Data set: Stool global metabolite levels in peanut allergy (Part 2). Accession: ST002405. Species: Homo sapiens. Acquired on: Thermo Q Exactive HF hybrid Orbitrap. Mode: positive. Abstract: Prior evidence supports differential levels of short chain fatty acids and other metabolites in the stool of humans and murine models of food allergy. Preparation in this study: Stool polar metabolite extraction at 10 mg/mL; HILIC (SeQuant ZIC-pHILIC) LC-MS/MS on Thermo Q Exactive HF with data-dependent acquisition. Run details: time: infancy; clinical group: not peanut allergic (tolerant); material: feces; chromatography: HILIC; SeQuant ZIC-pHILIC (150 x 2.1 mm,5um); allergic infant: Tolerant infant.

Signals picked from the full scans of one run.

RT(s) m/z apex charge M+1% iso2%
228 239.1026 2.8e5 - - -
228 152.1283 2.4e5 - - -
228 330.2285 1.8e5 - - -
228 184.0972 1.3e5 - - -
228 426.4761 1.3e5 - - -
228 165.0662 1.2e5 - - -
228 354.2518 1.1e5 - - -
228 218.0928 8.3e4 - - -
228 136.0760 8.1e4 - - -
228 374.2549 8.1e4 - - -
228 228.1234 6.8e4 - - -
228 183.1019 6.6e4 - - -
230 323.1607 2.3e5 - - -
230 152.0172 2.1e5 - - -
230 837.5491 1.5e5 - - -
230 221.0653 1.5e5 - - -
230 183.1131 1.4e5 - - -
230 357.2704 1.4e5 - - -
230 155.1180 1.2e5 - - -
230 116.0713 1.1e5 - - -
230 159.0654 1.0e5 - - -
230 166.0865 9.3e4 - - -
230 190.1077 7.6e4 - - -
230 130.0863 7.2e4 - - -
230 182.1291 7.2e4 - - -
231 431.2755 5.0e5 - - -
231 142.0866 1.9e5 - - -
231 221.0662 1.2e5 - - -
231 74.0972 1.0e5 - - -
231 409.3162 9.7e4 - - -
231 156.1020 9.1e4 - - -
231 288.1916 8.3e4 - - -
231 181.0263 7.8e4 - - -
231 105.0429 6.3e4 - - -
233 171.1130 4.8e5 - - -
233 431.2784 3.7e5 - - -
233 296.1328 2.6e5 - - -
233 236.0916 2.1e5 - - -
233 400.1452 1.7e5 - - -
233 146.9807 1.4e5 - - -
233 116.0710 1.2e5 - - -
233 196.1262 9.2e4 - - -
233 217.1070 8.8e4 - - -
233 170.0748 8.3e4 - - -
233 182.0814 7.8e4 - - -
233 154.0863 6.9e4 - - -
234 167.9939 5.3e5 - - -
234 173.1288 4.7e5 - - -
234 152.1056 4.6e5 1 20 -
234 144.9824 2.7e5 - - -
234 169.0976 2.2e5 - - -
234 506.2768 2.0e5 - - -
234 206.0847 2.0e5 - - -
234 303.1326 1.6e5 - - -
234 81.0535 1.6e5 - - -
234 90.0557 1.3e5 - - -
234 198.0528 1.2e5 - - -
234 218.1581 1.2e5 - - -
234 354.2868 1.0e5 - - -
234 144.1021 1.0e5 - - -
234 139.0183 9.7e4 - - -
234 302.2085 9.5e4 - - -
234 512.3612 8.9e4 - - -
234 326.1438 8.5e4 - - -
234 256.0752 8.5e4 - - -
234 130.0867 8.0e4 - - -
234 321.1460 7.7e4 - - -
234 133.1056 7.7e4 - - -
234 210.0762 6.6e4 - - -
236 135.1021 4.2e5 - - -
236 153.0681 3.3e5 - - -
236 296.1348 3.0e5 - - -
236 323.1587 2.4e5 - - -
236 88.0763 2.3e5 - - -
236 103.0871 2.1e5 - - -
236 259.0477 2.1e5 - - -
236 560.3552 1.7e5 - - -
236 72.0815 1.7e5 - - -
236 204.1232 1.5e5 - - -
236 620.2029 1.1e5 - - -
236 467.1910 9.8e4 - - -
236 152.5160 9.7e4 - - -
236 386.1678 9.5e4 - - -
238 236.0926 2.1e5 - - -
238 238.0929 1.9e5 - - -
238 295.1650 1.9e5 - - -
238 560.3609 1.7e5 - - -
238 151.0967 1.5e5 - - -
238 174.0551 1.3e5 - - -
238 184.4693 1.2e5 - - -
238 261.0450 1.1e5 - - -
239 152.1034 3.4e5 - - -
241 213.1602 2.6e5 - - -
241 637.4408 2.1e5 - - -
241 96.2210 1.2e5 - - -
241 642.3677 1.0e5 - - -
241 107.8742 8.5e4 - - -
242 195.1235 3.2e5 - - -
242 330.2266 2.7e5 - - -
242 234.0764 2.0e5 - - -
242 86.3588 9.4e4 - - -
242 77.7697 8.9e4 - - -
242 159.0597 8.7e4 - - -
242 338.1160 7.0e4 - - -
242 86.3596 6.9e4 - - -
244 122.0581 5.2e5 - - -
244 201.1496 4.5e5 - - -
246 99.8572 4.2e5 - - -
246 100.2960 3.6e5 - - -
246 100.0528 2.5e5 - - -
246 96.2235 2.4e5 - - -
246 107.8783 2.1e5 - - -
246 785.3944 1.3e5 - - -
246 86.3614 1.2e5 - - -
246 77.9410 9.2e4 - - -
246 70.6934 7.6e4 - - -
247 625.4431 2.4e5 - - -
247 194.0814 1.4e5 - - -
247 321.1442 1.2e5 - - -
247 70.6954 1.0e5 - - -
247 77.7915 9.9e4 - - -
249 100.0373 3.6e5 - - -
249 100.0623 3.4e5 - - -
249 100.1380 2.9e5 - - -
249 198.4778 2.6e5 - - -
249 100.1036 1.9e5 - - -
249 86.3633 1.3e5 - - -
249 184.4790 1.1e5 - - -
249 121.7856 1.1e5 - - -
249 77.7577 9.7e4 - - -
251 378.1071 3.5e5 - - -
251 198.4798 1.4e5 - - -
251 77.8255 1.1e5 - - -
251 77.7688 8.0e4 - - -
251 77.9431 7.2e4 - - -
252 199.8130 1.9e5 - - -
252 96.2211 1.2e5 - - -
252 400.1440 1.1e5 - - -
252 77.8142 9.1e4 - - -
254 188.1286 4.0e5 - - -
254 509.3688 3.7e5 - - -
256 135.1018 3.2e5 - - -
256 356.2681 3.1e5 - - -
256 289.1170 1.4e5 - - -
257 151.0330 2.6e5 - - -
257 424.3080 2.3e5 - - -
257 277.1181 7.1e4 - - -
258 175.0869 3.6e5 - - -
258 142.1060 1.9e5 - - -
258 100.1019 1.8e5 - - -
258 74.0607 1.8e5 - - -
258 264.1437 6.3e4 - - -
260 171.1129 3.5e5 - - -
260 442.3190 2.5e5 - - -
260 206.1384 2.0e5 - - -
260 96.0449 1.5e5 - - -
260 289.1198 1.4e5 - - -
260 159.0629 7.6e4 - - -
261 140.0340 4.8e5 - - -
261 133.0974 1.9e5 - - -
261 181.0972 1.6e5 - - -
261 194.0808 1.5e5 - - -
261 107.8761 1.4e5 - - -
261 338.1145 1.4e5 - - -
261 638.4453 1.3e5 - - -
261 77.9419 1.3e5 - - -
261 249.1267 6.8e4 - - -
261 146.9805 6.5e4 - - -
263 230.1509 4.7e5 1 9 -
263 168.1236 2.1e5 - - -
263 218.1581 1.8e5 - - -
263 195.0956 1.5e5 - - -
263 355.1222 1.4e5 - - -
263 237.1232 1.4e5 - - -
263 263.1403 1.2e5 - - -
263 841.5730 1.1e5 - - -
263 321.1445 1.1e5 - - -
263 440.2988 1.1e5 - - -
263 181.0606 9.4e4 - - -
264 88.0763 4.6e5 - - -
264 159.1129 4.2e5 - - -
264 378.1104 3.6e5 - - -
264 431.2788 2.4e5 - - -
264 180.1012 1.9e5 - - -
264 72.0815 1.7e5 - - -
264 443.3178 9.7e4 - - -
264 259.1080 9.2e4 - - -
266 220.1074 2.5e5 - - -
266 318.2010 1.2e5 - - -
266 288.1913 1.2e5 - - -
266 218.1590 1.0e5 - - -
266 625.4445 9.4e4 - - -
266 295.1667 8.9e4 - - -
266 326.1428 8.1e4 - - -
266 100.0528 8.1e4 - - -
267 230.1491 3.8e5 1 12 -
267 119.0901 2.4e5 - - -
267 116.0711 1.2e5 - - -
267 130.0867 1.1e5 - - -
267 204.1233 1.1e5 - - -
